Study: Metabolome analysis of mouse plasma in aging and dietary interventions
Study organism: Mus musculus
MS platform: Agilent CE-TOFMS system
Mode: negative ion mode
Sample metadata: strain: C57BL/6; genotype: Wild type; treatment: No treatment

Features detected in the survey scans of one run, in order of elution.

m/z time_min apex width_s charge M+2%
118.718 12.17 1.8e3 5 - -
92.134 12.18 8.8e3 11 - -
61.136 12.18 2.7e3 7 - -
118.819 12.18 1.7e3 4 - -
144.997 12.18 1.6e3 3 - -
61.264 12.19 2.2e3 8 - -
60.167 12.20 6.8e3 5 - -
61.903 12.20 1.4e3 5 - -
123.990 12.21 2.1e3 22 - -
137.044 12.23 1.6e3 8 - -
152.065 12.25 2.3e3 17 - -
61.464 12.25 2.0e3 5 - -
120.659 12.26 3.4e3 7 - -
121.613 12.26 1.6e3 8 - -
120.985 12.27 2.5e3 5 - -
194.984 12.27 1.9e3 54 - -
58.915 12.29 4.1e3 5 - -
120.755 12.29 3.1e3 11 - -
120.908 12.29 2.6e3 6 - -
209.031 12.29 2.4e3 3 - -
294.982 12.29 1.6e3 63 - -
59.983 12.30 1.4e4 5 - -
144.992 12.30 1.8e3 14 - -
60.905 12.31 2.7e3 4 - -
96.970 12.31 1.9e3 7 - -
121.394 12.32 1.9e3 5 - -
61.565 12.32 1.8e3 9 - -
118.706 12.34 1.8e3 8 - -
61.583 12.34 1.7e3 8 - -
58.531 12.35 2.8e3 6 - -
60.823 12.35 2.8e3 6 - -
61.291 12.35 2.2e3 5 - -
121.433 12.35 1.9e3 4 - -
120.174 12.37 7.4e3 5 - -
123.990 12.37 1.8e3 12 - -
682.015 12.37 1.8e3 7 - -
144.997 12.37 1.6e3 7 - -
61.259 12.38 2.3e3 4 - -
92.550 12.39 1.7e3 5 - -
92.606 12.39 1.6e3 7 - -
